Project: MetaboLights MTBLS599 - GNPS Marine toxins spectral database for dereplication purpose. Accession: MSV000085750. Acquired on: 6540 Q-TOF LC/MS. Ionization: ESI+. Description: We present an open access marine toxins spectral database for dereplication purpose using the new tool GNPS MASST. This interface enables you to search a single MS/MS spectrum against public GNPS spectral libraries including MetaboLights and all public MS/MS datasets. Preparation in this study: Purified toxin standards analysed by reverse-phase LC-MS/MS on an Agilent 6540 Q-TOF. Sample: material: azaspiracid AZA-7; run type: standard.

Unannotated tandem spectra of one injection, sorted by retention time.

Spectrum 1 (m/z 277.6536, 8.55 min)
ions = {62.9285: 100, 64.9267: 35, 67.0537: 36, 69.0692: 45, 71.0488: 26, 71.0851: 56, 77.0381: 30, 81.0694: 36, 83.0847: 31, 87.0438: 28, 89.0591: 99, 91.0535: 27, 95.0850: 38, 149.0220: 49}

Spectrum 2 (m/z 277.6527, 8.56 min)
ions = {62.9284: 88, 64.9267: 43, 67.0539: 43, 69.0693: 48, 70.0650: 37, 71.0853: 51, 77.0382: 30, 81.0695: 52, 83.0844: 30, 87.0434: 27, 89.0593: 100, 91.0541: 30, 95.0850: 54, 149.0227: 58}

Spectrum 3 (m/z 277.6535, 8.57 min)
ions = {62.9287: 84, 64.9269: 33, 67.0539: 45, 69.0692: 45, 71.0849: 56, 77.0381: 28, 79.0539: 33, 81.0693: 46, 83.0853: 35, 87.0435: 29, 89.0594: 100, 95.0846: 41, 109.1005: 26, 149.0223: 52}

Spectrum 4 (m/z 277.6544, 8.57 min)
ions = {62.9287: 85, 64.9268: 32, 67.0537: 51, 69.0693: 36, 70.0651: 26, 71.0852: 43, 81.0688: 40, 83.0853: 34, 89.0591: 100, 91.0537: 26, 95.0848: 39, 97.1008: 27, 109.1001: 30, 149.0223: 52}

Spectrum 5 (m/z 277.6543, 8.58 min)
ions = {62.9286: 71, 64.9270: 37, 67.0541: 33, 69.0694: 35, 70.0649: 25, 71.0486: 23, 71.0850: 38, 81.0696: 32, 83.0845: 25, 89.0593: 100, 91.0535: 29, 95.0848: 33, 133.0857: 22, 149.0225: 34}

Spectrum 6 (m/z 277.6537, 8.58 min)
ions = {62.9284: 79, 64.9264: 30, 67.0537: 49, 69.0696: 49, 70.0649: 26, 71.0851: 47, 77.0381: 28, 81.0691: 38, 83.0851: 35, 87.0435: 32, 89.0592: 100, 91.0537: 29, 95.0850: 38, 149.0220: 36}

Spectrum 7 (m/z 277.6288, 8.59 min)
ions = {62.9227: 84, 64.9204: 39, 67.0476: 41, 69.0633: 44, 70.0589: 30, 71.0784: 40, 81.0616: 39, 83.0774: 30, 87.0354: 25, 89.0509: 100, 91.0452: 29, 95.0758: 47, 109.0898: 27, 149.0090: 29}

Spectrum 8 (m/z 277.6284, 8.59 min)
ions = {62.9229: 94, 64.9205: 35, 67.0476: 48, 69.0632: 38, 70.0586: 29, 71.0785: 53, 77.0311: 33, 79.0468: 27, 81.0613: 43, 87.0355: 25, 89.0509: 100, 91.0452: 30, 95.0763: 36, 149.0093: 31}

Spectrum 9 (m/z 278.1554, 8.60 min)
ions = {62.9284: 86, 64.9269: 33, 67.0538: 36, 69.0695: 52, 70.0650: 34, 71.0485: 24, 71.0848: 41, 79.0537: 28, 81.0692: 42, 83.0849: 27, 89.0593: 100, 91.0534: 31, 95.0845: 46, 109.1004: 24}

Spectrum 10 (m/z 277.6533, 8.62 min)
ions = {62.9285: 95, 64.9267: 39, 67.0533: 40, 69.0696: 40, 70.0653: 29, 71.0851: 46, 77.0380: 28, 81.0691: 46, 83.0845: 25, 87.0436: 24, 89.0593: 100, 91.0538: 28, 95.0846: 38, 109.1004: 34}

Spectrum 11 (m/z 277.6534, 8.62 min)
ions = {60.0804: 26, 62.9285: 76, 64.9266: 30, 67.0536: 39, 69.0693: 32, 71.0852: 45, 77.0377: 24, 81.0695: 36, 83.0847: 24, 87.0435: 27, 89.0592: 100, 91.0533: 31, 95.0849: 34, 109.1003: 23}

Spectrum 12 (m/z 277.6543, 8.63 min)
ions = {60.0805: 30, 62.9286: 78, 64.9267: 34, 67.0540: 38, 69.0689: 36, 70.0652: 30, 71.0851: 40, 77.0382: 25, 79.0535: 26, 81.0691: 38, 83.0849: 35, 89.0594: 100, 95.0846: 31, 133.0859: 26}

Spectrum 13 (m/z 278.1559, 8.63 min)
ions = {60.0807: 33, 62.9287: 87, 64.9268: 41, 67.0541: 37, 69.0694: 38, 70.0649: 33, 71.0850: 49, 77.0383: 35, 81.0692: 38, 87.0434: 28, 89.0592: 100, 91.0539: 30, 95.0843: 42, 133.0854: 28}

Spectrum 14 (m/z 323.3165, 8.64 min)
ions = {60.0805: 55, 62.9285: 97, 64.9267: 33, 67.0539: 48, 69.0693: 42, 70.0647: 33, 71.0487: 34, 71.0851: 59, 77.0384: 35, 81.0693: 49, 89.0593: 100, 91.0540: 32, 95.0851: 39, 184.0718: 28}

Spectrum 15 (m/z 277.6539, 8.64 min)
ions = {60.0803: 59, 62.9284: 86, 64.9264: 33, 67.0538: 34, 69.0692: 42, 70.0653: 41, 71.0852: 51, 73.0276: 30, 77.0379: 35, 79.0536: 30, 81.0697: 39, 89.0588: 100, 91.0537: 30, 95.0850: 36}

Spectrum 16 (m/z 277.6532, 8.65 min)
ions = {60.0803: 65, 62.9285: 89, 64.9264: 39, 67.0540: 35, 69.0691: 42, 70.0652: 25, 71.0846: 36, 77.0378: 36, 79.0535: 30, 81.0697: 37, 89.0590: 100, 91.0531: 30, 95.0848: 40, 109.0995: 25}

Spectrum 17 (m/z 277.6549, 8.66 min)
ions = {60.0804: 56, 62.9283: 100, 64.9264: 40, 67.0537: 38, 69.0694: 36, 71.0850: 54, 77.0383: 29, 81.0694: 41, 87.0435: 38, 89.0593: 93, 91.0537: 30, 93.0697: 25, 95.0846: 40, 109.1001: 26}

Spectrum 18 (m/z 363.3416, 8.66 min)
ions = {60.0807: 71, 62.9284: 86, 64.9270: 41, 67.0534: 46, 69.0694: 40, 70.0647: 34, 71.0853: 41, 73.0277: 24, 81.0693: 35, 89.0592: 100, 91.0542: 28, 93.0690: 26, 95.0849: 38, 109.1002: 27}

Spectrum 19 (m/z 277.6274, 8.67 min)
ions = {60.0748: 68, 62.9224: 83, 64.9207: 46, 67.0473: 42, 69.0627: 42, 70.0579: 30, 71.0781: 36, 77.0310: 21, 81.0617: 40, 83.0770: 25, 87.0343: 29, 89.0508: 100, 95.0756: 33, 109.0896: 24}

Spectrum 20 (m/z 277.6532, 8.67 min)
ions = {60.0806: 92, 62.9287: 100, 64.9269: 40, 67.0540: 39, 69.0691: 37, 70.0652: 22, 71.0850: 38, 77.0381: 24, 79.0540: 22, 81.0689: 25, 83.0850: 23, 89.0591: 77, 91.0538: 29, 95.0847: 29}

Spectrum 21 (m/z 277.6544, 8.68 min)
ions = {60.0804: 74, 62.9284: 100, 64.9265: 38, 67.0536: 41, 69.0696: 45, 70.0647: 27, 71.0853: 39, 77.0384: 30, 79.0535: 23, 81.0692: 38, 87.0430: 24, 89.0591: 100, 91.0533: 25, 95.0852: 32}

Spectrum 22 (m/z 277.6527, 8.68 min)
ions = {60.0804: 75, 62.9286: 96, 64.9267: 51, 67.0537: 50, 69.0694: 37, 70.0649: 28, 71.0850: 45, 73.0275: 24, 77.0379: 42, 81.0693: 39, 83.0851: 34, 89.0591: 100, 91.0542: 28, 95.0846: 36}

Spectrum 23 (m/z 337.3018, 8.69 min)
ions = {60.0748: 90, 62.9228: 100, 64.9206: 35, 67.0478: 43, 69.0633: 28, 70.0584: 29, 71.0787: 43, 77.0311: 24, 79.0471: 25, 81.0622: 30, 89.0512: 97, 91.0454: 27, 95.0765: 30, 133.0743: 23}

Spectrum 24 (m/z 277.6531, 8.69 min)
ions = {60.0806: 95, 62.9286: 100, 64.9267: 41, 67.0535: 31, 69.0694: 31, 70.0646: 24, 71.0850: 35, 77.0379: 30, 79.0534: 28, 81.0691: 41, 89.0591: 84, 91.0537: 24, 95.0846: 36, 109.0996: 29}

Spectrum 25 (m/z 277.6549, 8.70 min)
ions = {60.0807: 87, 62.9286: 100, 64.9268: 39, 67.0538: 29, 69.0694: 31, 71.0850: 32, 79.0536: 21, 81.0694: 32, 83.0847: 19, 85.1008: 22, 89.0593: 74, 91.0536: 20, 95.0850: 33, 184.0725: 20}

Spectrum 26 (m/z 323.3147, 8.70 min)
ions = {60.0804: 80, 62.9285: 100, 64.9267: 47, 67.0541: 32, 69.0698: 32, 71.0850: 43, 77.0378: 24, 81.0690: 28, 89.0593: 83, 91.0543: 24, 95.0851: 33, 109.1001: 24, 133.0864: 28, 184.0719: 23}

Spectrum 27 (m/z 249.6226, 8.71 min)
ions = {60.0802: 56, 62.9285: 100, 64.9268: 36, 67.0536: 33, 69.0697: 27, 70.0646: 19, 71.0856: 27, 77.0379: 19, 79.0530: 16, 81.0693: 26, 83.0852: 18, 89.0592: 63, 91.0534: 18, 95.0849: 25}

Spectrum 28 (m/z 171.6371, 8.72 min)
ions = {60.0754: 58, 62.9233: 100, 64.9213: 46, 67.0481: 24, 69.0634: 22, 70.0592: 18, 71.0788: 21, 77.0317: 27, 79.0472: 17, 81.0626: 26, 87.0359: 17, 89.0515: 62, 95.0763: 24, 133.0746: 20}

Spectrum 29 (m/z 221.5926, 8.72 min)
ions = {60.0807: 49, 62.9285: 100, 64.9267: 44, 67.0540: 28, 69.0696: 26, 70.0637: 18, 71.0851: 26, 73.0284: 22, 77.0383: 24, 79.0537: 19, 81.0700: 18, 87.0433: 20, 89.0589: 60, 133.0857: 17}

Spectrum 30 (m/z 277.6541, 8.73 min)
ions = {60.0802: 36, 62.9287: 100, 64.9267: 45, 67.0533: 22, 69.0686: 20, 71.0851: 15, 77.0383: 25, 79.0541: 14, 81.0694: 29, 83.0844: 18, 87.0432: 14, 89.0590: 51, 95.0851: 19, 133.0855: 18}

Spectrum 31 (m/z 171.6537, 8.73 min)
ions = {60.0806: 44, 62.9285: 100, 64.9265: 38, 67.0540: 19, 69.0694: 23, 71.0487: 16, 71.0853: 23, 77.0381: 22, 79.0541: 17, 81.0697: 15, 87.0436: 20, 89.0597: 62, 93.0694: 16, 95.0849: 17}

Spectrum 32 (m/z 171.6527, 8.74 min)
ions = {60.0805: 48, 62.9287: 100, 64.9268: 39, 67.0534: 28, 69.0695: 23, 70.0648: 19, 71.0851: 22, 73.0282: 21, 77.0379: 17, 79.0537: 13, 81.0694: 18, 87.0438: 17, 89.0593: 51, 91.0535: 13}

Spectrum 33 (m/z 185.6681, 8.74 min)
ions = {60.0802: 30, 62.9287: 100, 64.9267: 37, 67.0534: 15, 69.0697: 22, 70.0644: 12, 71.0847: 19, 73.0275: 11, 77.0381: 17, 81.0691: 13, 89.0591: 43, 91.0536: 13, 95.0848: 12, 133.0854: 11}

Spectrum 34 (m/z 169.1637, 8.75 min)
ions = {60.0803: 24, 62.9285: 100, 64.9266: 40, 67.0536: 17, 69.0692: 18, 70.0651: 13, 71.0854: 17, 77.0379: 18, 79.0538: 12, 81.0692: 15, 87.0434: 13, 89.0593: 41, 95.0852: 13, 133.0864: 12}

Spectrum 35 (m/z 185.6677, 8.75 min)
ions = {60.0805: 28, 62.9285: 100, 64.9267: 38, 67.0538: 23, 69.0695: 13, 70.0650: 15, 71.0851: 13, 73.0277: 12, 77.0381: 16, 81.0694: 16, 87.0432: 12, 89.0591: 40, 91.0540: 13, 133.0860: 12}

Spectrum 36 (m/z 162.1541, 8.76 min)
ions = {60.0803: 20, 62.9287: 100, 64.9267: 38, 67.0539: 15, 70.0644: 12, 71.0853: 11, 73.0283: 14, 77.0377: 15, 79.0539: 11, 81.0694: 11, 87.0433: 13, 89.0591: 44, 91.0540: 12, 133.0851: 12}

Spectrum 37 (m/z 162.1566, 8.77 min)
ions = {60.0808: 22, 62.9287: 100, 64.9270: 40, 67.0542: 11, 69.0694: 11, 70.0653: 12, 71.0851: 13, 73.0284: 10, 77.0379: 12, 79.0529: 10, 81.0691: 10, 87.0431: 12, 89.0590: 35, 133.0850: 9}

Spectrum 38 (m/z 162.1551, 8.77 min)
ions = {60.0807: 15, 62.9286: 100, 64.9268: 34, 67.0537: 13, 69.0689: 12, 71.0853: 10, 72.9365: 9, 73.0271: 9, 77.0380: 13, 79.0540: 10, 81.0684: 8, 87.0436: 9, 89.0591: 33, 133.0846: 9}

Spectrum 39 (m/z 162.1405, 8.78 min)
ions = {60.0743: 16, 62.9225: 100, 64.9205: 37, 67.0470: 11, 69.0634: 11, 70.0570: 8, 71.0780: 11, 72.9293: 10, 73.0199: 8, 77.0308: 9, 87.0353: 10, 89.0508: 32, 91.0450: 9, 133.0721: 9}

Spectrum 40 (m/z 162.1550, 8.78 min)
ions = {60.0805: 12, 62.9285: 100, 64.9270: 44, 69.0689: 9, 70.0651: 9, 71.0844: 15, 72.9366: 11, 73.0275: 10, 77.0381: 11, 79.0538: 9, 87.0436: 9, 89.0594: 33, 91.0540: 8, 133.0850: 10}

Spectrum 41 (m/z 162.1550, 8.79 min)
ions = {60.0803: 11, 62.9288: 100, 64.9270: 41, 67.0537: 8, 69.0692: 9, 70.0653: 7, 71.0850: 8, 72.9366: 13, 73.0281: 10, 77.0383: 12, 79.0539: 8, 89.0591: 32, 91.0537: 7, 133.0849: 10}

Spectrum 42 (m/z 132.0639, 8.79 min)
ions = {60.0805: 9, 62.9285: 100, 64.9267: 40, 67.0541: 9, 69.0690: 9, 71.9286: 6, 72.9362: 14, 73.0276: 8, 77.0376: 10, 83.0849: 6, 84.9592: 7, 87.0434: 9, 89.0596: 37, 91.0532: 7}

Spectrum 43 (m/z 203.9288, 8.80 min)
ions = {60.0802: 11, 62.9286: 100, 64.9268: 41, 67.0537: 9, 70.0649: 8, 71.0851: 9, 72.9368: 13, 73.0283: 8, 77.0386: 10, 80.0515: 8, 84.9589: 8, 87.0437: 9, 89.0592: 25, 133.0846: 9}

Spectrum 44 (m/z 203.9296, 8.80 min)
ions = {62.9286: 100, 64.9269: 42, 67.0545: 7, 69.0694: 8, 70.0644: 7, 71.9295: 7, 72.9366: 21, 73.0279: 9, 77.0380: 9, 79.0537: 8, 84.9592: 8, 87.0432: 7, 89.0591: 27, 133.0859: 8}

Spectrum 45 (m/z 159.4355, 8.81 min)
ions = {60.0804: 8, 62.9287: 100, 64.9265: 37, 67.0534: 6, 69.0694: 7, 70.0647: 6, 71.9283: 7, 72.9364: 16, 73.0277: 9, 77.0384: 9, 84.9593: 10, 87.0432: 10, 89.0594: 27, 133.0847: 6}

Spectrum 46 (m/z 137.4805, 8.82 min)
ions = {60.0801: 7, 62.9286: 100, 64.9265: 41, 69.0691: 7, 70.0654: 7, 71.9283: 8, 72.9365: 19, 73.0282: 9, 77.0382: 10, 81.0685: 7, 84.9589: 9, 87.0435: 9, 89.0592: 23, 133.0853: 7}

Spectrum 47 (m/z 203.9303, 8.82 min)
ions = {60.0804: 7, 62.9286: 100, 64.9267: 47, 69.0686: 8, 70.0649: 9, 72.9366: 25, 73.0276: 10, 77.0385: 7, 80.0517: 7, 81.0686: 9, 84.9589: 10, 87.0442: 9, 89.0597: 32, 133.0851: 8}

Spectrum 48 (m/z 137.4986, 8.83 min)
ions = {60.0808: 7, 62.9286: 100, 64.9268: 40, 70.0649: 7, 71.9290: 8, 72.9367: 21, 73.0284: 8, 77.0379: 9, 81.0692: 7, 84.9590: 19, 87.0438: 9, 89.0596: 31, 91.0543: 7, 133.0848: 11}

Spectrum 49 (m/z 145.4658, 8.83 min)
ions = {60.0803: 8, 62.9286: 100, 64.9269: 45, 65.0380: 7, 71.9286: 10, 72.9363: 19, 77.0380: 9, 79.0534: 7, 81.0693: 7, 84.9588: 16, 87.0434: 12, 89.0590: 30, 91.0540: 7, 133.0854: 11}

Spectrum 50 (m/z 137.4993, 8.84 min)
ions = {62.9285: 100, 64.9266: 45, 67.0536: 9, 69.0693: 7, 70.0645: 7, 71.0849: 7, 71.9291: 9, 72.9363: 20, 73.0277: 10, 77.0380: 8, 84.9590: 12, 87.0433: 9, 89.0592: 33, 133.0851: 8}

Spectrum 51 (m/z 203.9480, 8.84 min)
ions = {62.9286: 100, 64.9267: 33, 69.0696: 6, 70.0647: 6, 71.9288: 9, 72.9369: 21, 73.0281: 8, 77.0380: 7, 81.0689: 6, 84.9589: 14, 87.0434: 10, 89.0591: 32, 91.0535: 6, 133.0847: 8}

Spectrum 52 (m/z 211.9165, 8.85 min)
ions = {62.9286: 100, 64.9267: 41, 69.0692: 8, 70.0648: 7, 71.9281: 9, 72.9368: 19, 73.0278: 10, 77.0379: 12, 84.9593: 16, 87.0433: 7, 89.0590: 31, 91.0529: 6, 95.0850: 6, 133.0845: 10}

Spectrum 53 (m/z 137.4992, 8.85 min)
ions = {62.9286: 100, 64.9266: 43, 67.0541: 7, 70.0648: 9, 71.9291: 9, 72.9364: 20, 73.0279: 11, 77.0377: 9, 81.0695: 8, 84.9601: 18, 87.0439: 10, 89.0593: 31, 91.0532: 6, 133.0848: 11}

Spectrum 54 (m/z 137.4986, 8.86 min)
ions = {62.9285: 100, 64.9268: 47, 67.0541: 7, 70.0639: 7, 71.0849: 9, 71.9282: 9, 72.9367: 20, 77.0382: 12, 80.0533: 8, 84.9591: 22, 87.0429: 12, 89.0591: 31, 91.0531: 7, 133.0848: 8}

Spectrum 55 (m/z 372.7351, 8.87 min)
ions = {62.9285: 100, 64.9267: 42, 67.0541: 7, 70.0655: 7, 71.9284: 9, 72.9367: 21, 73.0278: 9, 77.0380: 11, 80.0522: 9, 84.9593: 23, 87.0434: 13, 89.0592: 30, 133.0850: 9, 214.9165: 9}

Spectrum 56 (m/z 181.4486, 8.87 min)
ions = {62.9287: 100, 64.9267: 44, 67.0538: 10, 71.9284: 9, 72.9363: 19, 73.0276: 9, 77.0377: 12, 80.0535: 7, 81.0695: 7, 84.9591: 23, 87.0437: 15, 89.0591: 35, 91.0525: 6, 133.0854: 10}

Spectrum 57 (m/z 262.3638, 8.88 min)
ions = {62.9285: 100, 64.9267: 42, 67.0533: 7, 70.0643: 6, 71.9287: 6, 72.9365: 21, 73.0277: 8, 77.0382: 8, 84.9591: 18, 87.0434: 8, 89.0594: 27, 91.0543: 7, 133.0853: 10, 214.9165: 8}

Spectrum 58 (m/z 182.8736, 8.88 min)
ions = {62.9285: 100, 64.9268: 41, 69.0693: 7, 70.0636: 6, 71.9286: 11, 72.9365: 21, 73.0278: 11, 77.0378: 9, 79.0542: 6, 80.0528: 6, 84.9588: 20, 87.0430: 8, 89.0588: 28, 133.0855: 9}

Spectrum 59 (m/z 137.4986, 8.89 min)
ions = {62.9285: 100, 64.9268: 45, 69.0692: 5, 71.0493: 6, 71.9288: 8, 72.9365: 21, 73.0275: 6, 77.0382: 10, 80.0519: 6, 84.9592: 18, 87.0428: 9, 89.0592: 28, 128.8712: 5, 133.0862: 8}

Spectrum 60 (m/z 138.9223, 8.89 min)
ions = {62.9286: 100, 64.9268: 38, 69.0693: 7, 70.0643: 8, 71.9284: 9, 72.9364: 17, 73.0279: 9, 77.0380: 11, 80.0519: 6, 84.9590: 21, 87.0438: 12, 89.0596: 29, 128.8717: 6, 133.0862: 9}
